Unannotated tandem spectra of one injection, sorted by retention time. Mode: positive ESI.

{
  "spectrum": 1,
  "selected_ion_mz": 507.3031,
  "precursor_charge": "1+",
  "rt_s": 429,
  "ms2": [[97.0286,100],[507.3030,97],[194.9999,29],[237.0106,17],[164.9892,6],[111.0442,5],[104.9682,3],[218.9998,3],[138.9736,3],[122.9786,3],[489.2907,2],[115.0393,2],[162.9738,1],[163.0102,1]]
}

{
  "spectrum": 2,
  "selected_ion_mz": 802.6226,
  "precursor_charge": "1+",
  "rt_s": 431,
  "ms2": [[681.5435,100],[140.0683,71],[802.6204,49],[417.2973,26],[184.0734,25],[715.5492,22],[313.2736,20],[740.6121,12],[685.5401,10],[587.4666,9],[377.3057,6],[95.0857,4],[81.0701,4],[257.1903,4],[275.2016,4],[86.0966,4],[349.2371,3],[91.9031,3],[105.0700,3],[758.6294,3],[113.0597,3],[743.5510,3],[109.1014,3],[114.0892,3],[159.1167,2],[371.1716,2],[536.4593,2],[145.1016,2],[331.2277,2],[549.6417,2],[532.6049,2],[399.2888,2],[340.8680,2],[299.7271,2],[314.2793,2],[296.7253,2]]
}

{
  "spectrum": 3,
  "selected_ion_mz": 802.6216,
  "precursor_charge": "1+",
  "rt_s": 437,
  "ms2": [[681.5430,100],[140.0683,68],[802.6204,52],[184.0735,40],[417.2979,33],[715.5503,20],[740.6190,10],[685.5358,9],[377.3077,6],[86.0968,4],[399.2886,4],[313.2746,3],[653.5526,3],[95.0859,3],[91.9034,2],[125.0000,2],[587.4680,2],[311.2578,2],[605.4205,2],[699.5565,2],[177.1274,2],[122.0582,2],[743.5580,2],[417.3521,2],[81.0701,2],[114.0894,2],[433.2946,2],[491.1367,2],[123.1172,1],[161.0965,1],[458.3614,1],[294.2794,1],[100.0147,1],[178.7909,1],[97.1015,1],[135.1180,1]]
}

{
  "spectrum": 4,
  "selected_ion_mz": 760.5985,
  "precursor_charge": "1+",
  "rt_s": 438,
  "ms2": [[184.0735,100],[673.5383,42],[760.6062,28],[86.0966,10],[686.5704,10],[125.0002,5],[185.0768,4],[113.0599,3],[391.2819,3],[417.3014,2],[369.3016,2],[548.4080,2],[95.0858,1],[85.0285,1],[430.3287,1],[91.9073,1],[91.9027,1],[203.1438,1]]
}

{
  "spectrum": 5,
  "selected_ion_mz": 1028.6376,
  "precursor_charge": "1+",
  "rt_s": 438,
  "ms2": [[510.4885,100],[528.4990,59],[284.2952,22],[266.2845,20],[244.2275,11],[492.4774,9],[686.5223,5],[95.0856,4],[81.0701,3],[254.2852,3],[109.1014,3],[83.0859,2],[97.1013,2],[302.3058,2],[704.5287,1],[226.2163,1],[85.0285,1],[123.1169,1]]
}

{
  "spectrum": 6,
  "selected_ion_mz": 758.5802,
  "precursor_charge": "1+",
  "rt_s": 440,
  "ms2": [[184.0735,100],[671.5224,18],[758.5881,13],[86.0966,10],[124.9997,6],[684.5511,3],[113.0599,1],[104.1069,1]]
}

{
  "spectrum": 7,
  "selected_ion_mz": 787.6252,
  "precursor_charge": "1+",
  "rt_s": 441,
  "ms2": [[700.5574,100],[787.6229,78],[184.0735,38],[713.5885,22],[699.5566,13],[417.2986,8],[418.3029,8],[384.1631,7],[729.4107,6],[645.3149,6],[113.0599,6],[86.0967,5],[188.0685,5],[85.0287,4],[396.3186,4],[383.1565,4],[644.3123,4],[311.1362,4],[185.0772,3],[370.1825,3],[441.2604,3],[440.2595,3],[497.2440,3],[498.2491,3],[312.1392,2],[527.3019,2],[298.1257,2],[297.1220,2],[385.1660,2],[91.9061,2],[640.3748,2],[439.2566,2],[142.1231,2],[124.9998,2],[395.3169,2],[639.3857,2]]
}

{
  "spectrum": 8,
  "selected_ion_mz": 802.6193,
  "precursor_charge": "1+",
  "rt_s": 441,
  "ms2": [[681.5432,100],[140.0683,68],[802.6187,57],[417.2981,28],[715.5482,21],[184.0734,20],[740.6129,11],[377.3058,9],[685.5376,6],[303.2331,5],[587.4694,4],[699.5502,4],[91.9056,3],[653.5527,3],[399.2883,3],[122.0577,3],[758.6310,2],[95.0855,2],[185.0766,2],[114.0886,2],[86.0966,2],[285.2428,2],[97.1012,2],[121.1022,2],[718.6403,1],[743.5542,1],[249.9032,1],[613.6956,1],[79.0541,1],[124.9999,1],[85.0336,1]]
}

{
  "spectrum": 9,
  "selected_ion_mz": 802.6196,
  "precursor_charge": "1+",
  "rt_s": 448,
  "ms2": [[681.5432,100],[140.0683,73],[802.6152,58],[417.2986,27],[715.5504,22],[184.0738,20],[740.6121,11],[685.5441,8],[377.3051,7],[91.9058,3],[81.0700,3],[185.0767,3],[653.5489,2],[399.2860,2],[758.6273,2],[373.2106,2],[86.0965,2],[149.9749,2],[98.0965,2]]
}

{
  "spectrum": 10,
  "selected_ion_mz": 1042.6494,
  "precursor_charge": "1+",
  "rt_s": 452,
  "ms2": [[510.4884,100],[528.4988,60],[284.2951,25],[266.2845,22],[244.2274,12],[492.4775,7],[686.5202,5],[95.0856,4],[81.0701,4],[97.1013,3],[254.2844,3],[109.1013,3],[83.0857,2],[302.3052,1],[704.5313,1],[123.1170,1],[111.1168,1]]
}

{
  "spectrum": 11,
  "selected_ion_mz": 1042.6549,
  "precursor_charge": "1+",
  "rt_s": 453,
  "ms2": [[510.4884,100],[528.4989,55],[284.2951,21],[266.2845,21],[244.2275,11],[492.4778,7],[686.5212,5],[95.0857,4],[81.0702,4],[254.2842,3],[97.1014,3],[109.1013,3],[83.0857,2],[111.1170,1],[302.3065,1],[704.5333,1]]
}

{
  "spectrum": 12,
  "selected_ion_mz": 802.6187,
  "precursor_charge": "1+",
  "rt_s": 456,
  "ms2": [[681.5439,100],[802.6198,57],[140.0649,54],[417.2980,24],[715.5486,20],[740.6161,12],[184.0697,7],[685.5411,6],[377.3068,6],[699.5569,3],[399.2838,3],[313.2697,2],[436.3784,2],[758.6278,2],[114.0866,2],[653.5496,2],[122.0552,2],[345.2741,1],[95.0836,1],[520.3599,1],[433.2877,1]]
}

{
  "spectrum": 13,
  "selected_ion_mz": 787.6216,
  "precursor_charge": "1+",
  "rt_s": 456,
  "ms2": [[700.5574,100],[787.6245,76],[184.0735,27],[713.5884,18],[699.5554,12],[418.3026,9],[113.0598,6],[417.2975,5],[86.0967,3],[85.0287,3],[384.1626,2],[396.3196,2],[395.3155,2],[728.5493,2],[185.0771,2],[712.5897,2],[124.9999,2],[431.3364,2],[493.2814,2],[684.5633,1],[408.3456,1],[430.3300,1],[645.3137,1],[419.3158,1],[383.1600,1],[779.6913,1]]
}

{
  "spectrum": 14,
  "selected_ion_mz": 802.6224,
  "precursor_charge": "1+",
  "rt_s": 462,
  "ms2": [[681.5432,100],[140.0684,76],[802.6171,56],[417.2975,29],[715.5513,21],[313.2738,13],[184.0735,12],[740.6136,11],[685.5356,8],[587.4680,8],[95.0857,6],[377.3058,5],[275.2010,4],[653.5502,3],[81.0702,3],[122.0580,3],[660.3386,3],[349.2370,3],[699.5551,3],[399.2859,3],[83.0858,3],[121.1017,2],[95.0491,2],[188.0676,2],[556.5248,2],[97.1014,2],[311.2568,2],[257.1907,2],[114.0894,2],[123.1170,2],[109.1016,2],[656.6580,2],[654.7209,2],[86.0966,2],[239.8076,2],[506.1510,2]]
}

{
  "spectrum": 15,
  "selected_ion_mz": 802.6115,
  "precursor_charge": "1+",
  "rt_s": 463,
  "ms2": [[681.5432,100],[140.0683,70],[802.6163,48],[417.2983,29],[715.5519,21],[313.2745,17],[184.0735,16],[740.6116,14],[587.4670,11],[660.3365,11],[744.4282,10],[312.1379,10],[685.5365,10],[399.1782,7],[640.4746,7],[311.1372,6],[188.0680,6],[275.2012,6],[95.0857,6],[512.2631,6],[311.2580,5],[400.1820,5],[541.3119,5],[81.0702,5],[556.5230,5],[398.1772,5],[377.3073,4],[107.0859,4],[653.5426,4],[397.1747,4],[597.3593,4],[349.2374,4],[313.1417,4],[511.2591,4],[109.1014,4],[655.3971,4]]
}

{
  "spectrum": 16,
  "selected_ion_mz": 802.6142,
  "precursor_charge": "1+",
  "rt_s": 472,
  "ms2": [[681.5439,100],[140.0683,72],[802.6155,63],[417.2980,26],[715.5405,25],[184.0735,14],[740.6220,9],[685.5402,9],[311.2585,5],[377.3066,5],[399.2874,4],[313.2730,3],[347.2216,3],[95.0857,3],[699.5547,3],[109.1013,3],[505.3872,3],[436.3768,2],[114.0890,2],[122.0578,2],[660.3393,2],[86.0965,2],[81.0702,2],[653.5485,2],[551.4250,1],[250.1221,1],[97.1009,1],[91.0546,1],[189.0733,1],[179.9248,1],[99.0444,1],[96.8617,1]]
}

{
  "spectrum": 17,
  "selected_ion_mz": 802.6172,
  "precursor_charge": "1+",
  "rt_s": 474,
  "ms2": [[681.5440,100],[140.0684,75],[802.6160,57],[417.2981,27],[715.5410,22],[184.0737,12],[740.6151,11],[685.5382,7],[313.2732,6],[377.3054,5],[699.5487,4],[587.4664,4],[109.1014,3],[114.0890,3],[399.2888,3],[311.2580,3],[81.0700,3],[122.0577,3],[95.0856,2],[436.3777,2],[433.2945,2],[758.6233,2],[505.3925,2],[275.1994,2],[121.1017,2],[83.0859,2],[91.9042,1],[587.6199,1],[98.0965,1],[257.1906,1],[86.0967,1],[347.2180,1],[123.1168,1],[342.2395,1],[653.5466,1],[743.5295,1]]
}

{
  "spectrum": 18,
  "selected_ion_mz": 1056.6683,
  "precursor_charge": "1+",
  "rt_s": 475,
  "ms2": [[524.5043,100],[542.5150,60],[284.2948,27],[266.2846,24],[258.2432,10],[506.4931,8],[95.0857,6],[700.5366,4],[81.0701,4],[254.2843,3],[109.1017,3],[83.0857,2],[718.5492,2],[111.1170,2],[97.1014,2],[542.6000,2],[943.3784,2],[123.1164,2],[731.1400,2],[753.8920,2],[477.4315,1],[523.0463,1],[339.9410,1],[664.5079,1],[267.7695,1],[175.9665,1],[162.0600,1]]
}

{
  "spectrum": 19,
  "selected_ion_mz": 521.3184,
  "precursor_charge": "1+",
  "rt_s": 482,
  "ms2": [[111.0441,100],[521.3185,59],[194.9998,17],[251.0262,12],[83.0494,5],[97.0284,4],[136.9941,2],[326.3413,2],[104.9681,2],[122.9785,1]]
}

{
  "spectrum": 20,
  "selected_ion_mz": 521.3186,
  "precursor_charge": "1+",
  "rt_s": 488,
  "ms2": [[111.0441,100],[521.3185,60],[194.9998,18],[251.0262,14],[83.0493,4],[97.0285,4],[104.9679,2],[136.9943,2],[326.3434,2],[122.9786,1],[138.9737,1]]
}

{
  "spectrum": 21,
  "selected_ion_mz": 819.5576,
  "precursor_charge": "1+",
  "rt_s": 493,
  "ms2": [[256.0454,100],[510.4882,61],[228.0505,60],[210.0398,30],[528.4988,17],[284.2950,16],[266.2846,15],[292.0667,13],[158.0449,12],[274.0560,12],[125.0234,11],[88.0394,10],[244.2273,8],[492.4778,5],[134.0448,5],[182.0450,5],[141.0182,4],[112.0395,4],[168.0291,4],[238.0346,4],[95.0856,4],[140.0342,4],[81.0702,3],[113.0235,3],[254.2841,3],[246.0604,2],[95.0130,2],[184.0604,2],[97.0284,2],[83.0858,2],[97.1012,2],[192.0289,2],[109.1012,2],[801.5430,2],[85.0286,2],[138.0548,2]]
}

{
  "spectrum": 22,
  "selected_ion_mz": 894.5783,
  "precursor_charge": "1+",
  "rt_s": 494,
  "ms2": [[510.4879,100],[528.4987,40],[266.2845,22],[284.2948,21],[244.2273,11],[492.4773,9],[95.0856,5],[81.0701,4],[686.5246,4],[254.2848,3],[97.1012,3],[109.1010,3],[83.0856,2],[123.1167,2],[141.0185,1],[111.1168,1],[462.4645,1],[302.3054,1]]
}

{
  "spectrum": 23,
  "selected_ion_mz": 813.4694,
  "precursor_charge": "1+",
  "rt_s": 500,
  "ms2": [[813.4787,100],[553.5386,42],[383.1586,11],[552.5369,8],[643.3127,7],[496.2430,6],[311.1369,4],[553.3254,4],[184.0743,4],[450.2375,3],[481.3042,3],[188.0685,3],[535.5255,3],[509.2973,2],[95.0857,2],[505.5164,2],[81.0701,2],[769.4504,2],[666.4060,2],[266.2854,1],[355.1605,1],[83.0856,1],[785.4752,1],[109.1011,1],[334.2373,1],[504.5159,1],[519.2913,1],[397.1766,1],[495.2952,1],[79.0548,1],[285.7632,1],[208.0944,1],[419.7215,1],[91.9074,1],[399.1550,1],[525.3474,1]]
}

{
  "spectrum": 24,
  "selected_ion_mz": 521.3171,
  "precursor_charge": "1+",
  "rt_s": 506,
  "ms2": [[111.0441,100],[521.3185,63],[194.9998,20],[251.0263,14],[83.0493,4],[97.0285,4],[136.9943,3],[104.9681,2],[326.3429,1],[91.9059,1],[138.9741,1],[122.9786,1]]
}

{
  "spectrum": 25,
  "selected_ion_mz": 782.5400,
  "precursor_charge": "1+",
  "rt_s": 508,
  "ms2": [[538.5195,100],[284.2950,30],[266.2844,29],[556.5299,22],[272.2585,12],[764.5355,12],[520.5089,9],[95.0832,4],[81.0680,4],[252.1442,4],[109.0987,4],[254.2846,4],[83.0835,3],[97.0988,3],[522.5259,3],[517.3911,2],[253.1477,2],[518.3959,2],[81.0733,2],[123.1140,2],[184.0730,2],[661.4996,2],[111.1143,1],[95.0900,1],[118.0836,1],[499.3853,1],[83.0891,1],[302.3032,1],[705.4968,1],[585.4518,1],[500.3840,1],[254.2439,1]]
}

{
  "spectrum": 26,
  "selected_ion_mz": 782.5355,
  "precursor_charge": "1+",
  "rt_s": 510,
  "ms2": [[538.5197,100],[284.2950,29],[285.2425,29],[266.2843,25],[556.5298,24],[311.2582,22],[521.4563,17],[764.5403,15],[95.0836,12],[272.2587,11],[252.1442,11],[520.5087,9],[81.0683,8],[97.0993,7],[109.0991,7],[661.5039,7],[705.4941,7],[184.0731,6],[83.0839,6],[518.3967,6],[517.3943,5],[253.1480,5],[123.1146,5],[254.2843,5],[135.1145,4],[522.5247,4],[511.2552,4],[118.0840,4],[724.5350,4],[111.1146,3],[211.2061,3],[499.3851,3],[500.3898,3],[237.2214,3],[121.0991,2],[537.2758,2]]
}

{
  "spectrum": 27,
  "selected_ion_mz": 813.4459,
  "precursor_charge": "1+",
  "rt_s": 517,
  "ms2": [[97.0285,100],[255.0210,64],[237.0108,64],[589.2397,60],[194.9999,36],[813.4484,28],[553.5397,24],[184.0737,9],[491.2719,7],[164.9892,7],[552.5375,5],[83.0498,5],[571.2300,5],[589.3322,4],[352.1144,4],[81.0697,3],[104.9681,3],[219.0009,3],[91.9024,3],[95.0854,3],[114.8536,2],[215.1681,2],[127.1262,2]]
}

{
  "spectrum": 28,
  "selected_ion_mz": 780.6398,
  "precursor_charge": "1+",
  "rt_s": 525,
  "ms2": [[780.6379,100],[252.1444,77],[516.3896,51],[498.3794,33],[118.0863,24],[454.3898,7],[236.1495,5],[100.0757,5],[436.3779,4],[216.1230,4],[95.0856,3],[160.0973,3],[762.5807,3],[81.0701,3],[180.0868,2],[178.1072,2],[184.0729,2],[83.0859,2],[109.1009,2],[84.0808,1],[514.4105,1],[121.1009,1],[97.1011,1],[135.1167,1],[274.2610,1],[93.0702,1],[105.0698,1],[133.1013,1],[748.5386,1],[273.2577,1],[144.1018,1],[149.1328,1]]
}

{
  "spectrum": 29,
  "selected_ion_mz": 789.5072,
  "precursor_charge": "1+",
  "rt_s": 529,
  "ms2": [[789.5110,100],[184.0735,58],[497.3090,23],[533.2726,8],[185.0773,8],[86.0966,6],[125.0001,3],[313.2740,3],[97.0284,3],[85.0285,2],[95.0855,2],[104.1068,2],[81.0703,2],[109.1008,2],[127.0387,2],[91.0389,1],[85.1012,1],[243.0831,1],[702.5709,1],[101.0232,1],[604.5901,1],[83.0858,1],[93.0694,1],[498.3171,1],[121.1009,1],[123.1177,1],[81.0341,1],[129.0666,1],[136.0753,1],[183.9466,1],[79.0545,1],[115.0556,1]]
}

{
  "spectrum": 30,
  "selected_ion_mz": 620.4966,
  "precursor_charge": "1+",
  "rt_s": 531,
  "ms2": [[334.2415,100],[352.2520,75],[124.0064,39],[602.4825,28],[584.4711,15],[95.0869,10],[252.2687,10],[109.1013,8],[81.0713,7],[378.2690,6],[83.0869,5],[97.1026,5],[123.1168,4],[360.2572,3],[105.9971,3],[522.4640,3],[268.2647,2],[85.1025,2],[111.1170,2],[137.1326,2],[278.2852,1],[135.1183,1],[121.1025,1],[278.1803,1],[93.0713,1]]
}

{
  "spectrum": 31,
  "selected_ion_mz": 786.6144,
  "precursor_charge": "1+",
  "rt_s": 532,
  "ms2": [[184.0736,100],[699.5542,55],[86.0967,11],[712.5869,11],[417.2991,6],[125.0001,6],[313.2734,6],[259.2067,4],[113.0601,3],[311.2603,3],[95.0861,3],[81.0704,3],[589.4883,2],[93.0703,2],[85.0287,2],[571.4747,2],[135.1178,2],[83.0857,2],[335.2602,2],[333.2423,2],[133.1016,2],[97.1018,2],[395.3149,2],[123.1169,2],[149.1330,2],[107.0858,1],[683.5615,1],[419.3172,1],[109.1016,1],[121.1015,1],[185.0770,1],[91.9055,1],[430.3308,1],[369.2399,1],[261.2234,1],[105.0701,1]]
}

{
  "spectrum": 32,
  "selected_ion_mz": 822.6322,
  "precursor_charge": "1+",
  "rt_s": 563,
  "ms2": [[804.6263,100],[236.1496,49],[252.1445,22],[474.3795,21],[184.0736,12],[144.1019,9],[540.3517,9],[456.3695,9],[566.4081,9],[118.0863,7],[516.3874,7],[764.6368,7],[498.3819,6],[331.2624,4],[500.3943,4],[522.3445,3],[548.3953,3],[84.0811,3],[303.2684,2],[702.6077,2],[162.1130,2],[95.0855,2],[83.0858,2],[482.3830,2],[81.0700,2],[496.3648,2],[289.2178,1],[566.4919,1],[165.1275,1],[454.3888,1],[670.3307,1],[558.3592,1],[86.0968,1],[100.1124,1],[104.1067,1],[436.3806,1]]
}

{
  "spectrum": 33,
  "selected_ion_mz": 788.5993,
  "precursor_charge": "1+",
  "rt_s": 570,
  "ms2": [[184.0735,100],[313.2742,24],[335.2584,12],[261.2219,10],[86.0967,10],[573.4907,6],[95.0857,5],[125.0001,5],[243.2105,4],[81.0702,4],[701.5677,3],[109.1013,3],[121.1013,3],[149.1328,3],[135.1166,2],[163.1487,2],[107.0856,2],[317.2484,2],[93.0698,2],[161.1326,2],[85.1013,2],[173.1329,2],[104.1068,2],[123.1167,1],[177.1639,1],[79.0546,1],[591.4954,1],[714.5929,1],[131.0856,1],[236.1494,1],[147.1168,1],[83.0857,1],[91.9034,1]]
}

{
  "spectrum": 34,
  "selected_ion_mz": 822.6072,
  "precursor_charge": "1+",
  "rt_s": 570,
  "ms2": [[804.6006,100],[252.1445,55],[540.3531,29],[516.3902,15],[236.1496,15],[118.0863,14],[522.3451,12],[498.3806,12],[184.0734,11],[764.6432,8],[822.5969,7],[474.3803,5],[84.0809,4],[289.2160,4],[144.1022,3],[165.1275,3],[81.0702,3],[216.1239,3],[500.3944,3],[496.3632,3],[160.0969,2],[456.3668,2],[478.3548,2],[454.3945,2],[100.0760,2],[95.0858,2],[86.0966,2],[482.3845,2],[760.6119,2],[236.1719,2],[83.0857,2],[742.6001,2],[93.0703,2],[436.3815,2],[131.0860,1],[303.2337,1]]
}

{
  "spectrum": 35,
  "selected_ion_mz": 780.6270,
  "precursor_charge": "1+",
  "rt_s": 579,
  "ms2": [[780.6367,100],[762.5882,76],[252.1443,73],[236.1495,66],[516.3888,49],[498.3786,26],[524.3585,26],[118.0863,25],[474.3797,9],[506.3490,9],[144.1019,8],[454.3882,7],[456.3696,6],[100.0757,4],[253.1475,4],[184.0734,4],[436.3777,4],[95.0856,4],[289.2165,4],[162.1124,3],[84.0810,3],[216.1237,3],[81.0702,3],[515.3716,2],[160.0968,2],[83.0856,2],[165.1272,2],[178.1074,2],[113.0595,2],[254.1495,2],[109.1012,1],[86.0966,1],[497.3654,1],[121.1010,1],[502.4090,1],[185.0771,1]]
}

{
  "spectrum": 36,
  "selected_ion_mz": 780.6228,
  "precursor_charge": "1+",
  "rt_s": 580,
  "ms2": [[762.5881,100],[252.1443,78],[236.1494,74],[516.3890,51],[498.3787,32],[524.3585,31],[118.0863,23],[474.3789,14],[144.1020,13],[506.3482,12],[456.3676,9],[454.3883,7],[184.0738,6],[100.0757,4],[289.2164,4],[253.1480,4],[436.3772,4],[95.0857,4],[84.0809,3],[162.1128,3],[515.3791,3],[216.1232,3],[160.0970,2],[81.0699,2],[542.3698,2],[83.0855,2],[254.1494,2],[121.1013,2],[165.1273,2],[497.3665,2],[109.1009,2],[191.1429,2],[518.3973,2],[178.1078,2],[113.0598,1],[97.1013,1]]
}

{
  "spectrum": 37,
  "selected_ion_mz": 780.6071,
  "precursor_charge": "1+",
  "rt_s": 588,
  "ms2": [[762.5880,100],[236.1494,76],[524.3584,31],[252.1443,27],[516.3888,19],[474.3792,15],[144.1019,12],[498.3785,11],[456.3681,11],[506.3477,10],[118.0863,10],[289.2160,4],[162.1128,3],[95.0856,3],[84.0812,2],[454.3899,2],[165.1273,2],[253.1479,2],[216.1232,2],[81.0701,2],[100.0758,1],[191.1428,1],[113.0598,1],[109.1008,1],[83.0858,1],[180.0855,1],[515.3730,1],[436.3783,1],[604.5295,1],[160.0969,1],[200.1283,1],[590.5132,1],[130.0860,1]]
}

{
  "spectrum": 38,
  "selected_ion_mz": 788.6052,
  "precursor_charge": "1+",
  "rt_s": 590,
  "ms2": [[788.6047,100],[184.0735,98],[236.1495,67],[524.3589,32],[500.3940,12],[144.1018,11],[506.3467,11],[86.0967,10],[482.3844,7],[289.2162,6],[124.9998,5],[162.1125,3],[95.0856,2],[81.0702,2],[462.3615,2],[313.2724,2],[200.1279,2],[84.0810,2],[91.9031,2],[93.0701,2],[165.1276,2],[83.0858,1],[113.0599,1],[185.0771,1],[91.0543,1],[191.1433,1],[85.0284,1],[419.2812,1],[701.5540,1],[109.1015,1],[121.1010,1],[696.9531,1]]
}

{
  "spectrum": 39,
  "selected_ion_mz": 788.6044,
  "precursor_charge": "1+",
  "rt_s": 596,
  "ms2": [[788.6036,100],[236.1494,66],[184.0734,26],[500.3951,26],[524.3578,20],[482.3837,13],[144.1019,11],[506.3475,8],[289.2162,5],[591.4996,4],[86.0965,3],[162.1128,3],[313.2737,2],[95.0856,2],[165.1278,2],[84.0808,2],[91.9054,2],[524.4300,1],[125.0001,1],[93.0698,1],[109.1012,1],[107.0853,1],[486.2740,1],[85.0282,1],[173.1326,1],[419.2807,1],[553.3357,1],[273.1252,1],[97.0645,1],[524.7850,1],[235.0918,1],[87.9016,1]]
}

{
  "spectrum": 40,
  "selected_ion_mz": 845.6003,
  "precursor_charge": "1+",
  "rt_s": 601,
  "ms2": [[567.2970,100],[845.5946,85],[566.2893,22],[619.5192,18],[421.2390,14],[494.2695,10],[617.5128,10],[493.2595,9],[618.5129,7],[479.2446,6],[449.2726,4],[507.2762,3],[538.2604,2],[407.2241,2],[607.3027,1],[184.0733,1],[435.2561,1],[476.2576,1],[372.1076,1]]
}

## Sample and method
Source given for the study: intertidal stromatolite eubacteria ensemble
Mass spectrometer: Q Exactive
Preparation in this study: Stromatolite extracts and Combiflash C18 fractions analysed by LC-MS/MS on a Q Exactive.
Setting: intertidal pool
Flag: 7
Material: stromatolite
Dataset: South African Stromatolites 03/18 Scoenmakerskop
